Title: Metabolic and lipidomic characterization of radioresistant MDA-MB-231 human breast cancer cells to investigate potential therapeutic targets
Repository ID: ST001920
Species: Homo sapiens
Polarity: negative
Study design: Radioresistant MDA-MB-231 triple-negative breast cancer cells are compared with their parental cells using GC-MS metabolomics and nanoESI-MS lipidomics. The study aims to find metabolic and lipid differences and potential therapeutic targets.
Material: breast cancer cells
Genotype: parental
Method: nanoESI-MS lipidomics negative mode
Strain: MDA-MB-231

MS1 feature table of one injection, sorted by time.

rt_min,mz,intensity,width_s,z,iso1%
0.13,864.6,3.2e3,5,-,-
0.13,838.5,2.6e3,4,-,-
0.13,630.2,2.4e3,10,-,-
0.13,567.1,4.5e3,6,-,-
0.13,749.6,2.5e3,8,-,-
0.13,883.6,2.2e3,7,-,-
0.13,744.8,2.1e3,2,-,-
0.13,533.1,2.6e3,3,-,-
0.13,806.4,2.5e3,1,-,-
0.13,639.6,2.4e3,12,-,-
0.13,641.0,2.2e3,14,-,-
0.14,790.4,4.6e3,6,-,-
0.14,634.8,2.5e3,11,1,65
0.14,821.5,2.3e3,7,-,-
0.14,622.2,2.3e3,9,-,-
0.14,862.6,2.3e3,5,-,-
0.14,508.2,2.2e3,7,-,-
0.14,595.2,5.2e3,4,-,-
0.14,552.1,3.3e3,11,1,42
0.14,615.3,3.1e3,6,-,-
0.14,632.2,2.8e3,2,-,-
0.14,750.6,2.5e3,8,-,-
0.14,549.9,3.8e3,4,-,-
0.14,861.3,2.9e3,1,-,-
0.14,844.5,2.5e3,8,-,-
0.14,719.6,3.8e3,3,1,32
0.14,636.0,2.4e3,1,-,-
0.14,816.3,2.1e3,3,-,-
0.14,568.2,5.1e3,2,-,-
0.14,590.1,4.2e3,7,-,-
0.14,593.2,4.0e3,4,-,-
0.14,507.1,2.9e3,2,-,-
0.14,618.3,2.4e3,1,-,-
0.14,865.7,2.1e3,2,-,-
0.15,748.6,4.1e3,5,-,-
0.15,784.1,3.6e3,6,-,-
0.15,619.0,2.2e3,8,-,-
0.15,639.2,2.1e3,12,-,-
0.15,612.7,3.6e3,1,-,-
0.15,1062.6,3.1e3,2,-,-
0.15,835.1,3.0e3,2,-,-
0.15,1037.8,2.4e3,3,-,-
0.15,623.2,2.2e3,8,-,-
0.15,596.4,5.1e3,2,-,-
0.15,534.4,3.7e3,1,-,-
0.15,593.2,3.1e3,8,-,-
0.15,540.0,2.8e3,5,1,50
0.15,591.5,2.5e3,3,-,-
0.15,777.5,2.4e3,3,-,-
0.15,776.6,2.9e3,7,-,-
0.15,792.4,2.8e3,2,-,-
0.15,1038.3,2.5e3,5,-,-
0.16,790.5,4.7e3,3,-,-
0.16,557.0,4.2e3,7,-,-
0.16,888.6,3.7e3,4,-,-
0.16,597.3,3.6e3,4,-,-
0.16,591.7,3.5e3,5,-,-
0.16,806.6,3.3e3,6,-,-
0.16,774.6,3.2e3,4,-,-
0.16,551.1,2.8e3,5,-,-
0.16,783.6,2.6e3,3,-,-
0.16,569.3,2.1e3,6,-,-
0.16,615.9,5.0e3,7,1,57
0.16,640.1,2.8e3,9,-,-
0.16,642.2,2.5e3,7,1,53
0.16,857.5,2.3e3,3,-,-
0.16,599.4,2.3e3,7,-,-
0.16,693.5,2.2e3,5,-,-
0.16,757.3,2.1e3,4,-,-
0.16,861.6,3.9e3,4,-,-
0.16,1063.7,2.9e3,5,-,-
0.16,1060.4,2.6e3,5,-,-
0.16,718.6,4.1e3,3,-,-
0.16,598.2,2.9e3,9,-,-
0.16,633.0,2.8e3,5,-,-
0.16,791.3,2.6e3,4,-,-
0.16,1061.9,2.3e3,5,-,-
0.16,567.3,4.4e3,4,-,-
0.16,539.2,4.2e3,1,1,48
0.16,533.0,2.9e3,10,-,-
0.16,722.6,2.2e3,1,-,-
0.17,575.9,4.3e3,5,-,-
0.17,538.5,4.2e3,4,-,-
0.17,836.5,3.9e3,7,-,-
0.17,575.6,3.2e3,5,-,-
0.17,618.1,2.8e3,3,-,-
0.17,1068.3,2.4e3,10,-,-
0.17,842.4,2.1e3,5,-,-
0.17,538.0,5.2e3,9,-,-
0.17,761.7,4.9e3,7,1,45
0.17,591.2,3.4e3,11,-,-
0.17,600.0,3.0e3,8,-,-
0.17,1066.1,2.9e3,10,-,-
0.17,632.0,2.8e3,8,-,-
0.17,809.6,2.8e3,4,-,-
0.17,626.2,2.7e3,7,-,-
0.17,816.4,2.2e3,11,1,73
0.17,593.2,4.0e3,5,-,-
0.17,833.4,2.8e3,12,-,-
0.17,776.5,2.7e3,9,1,59
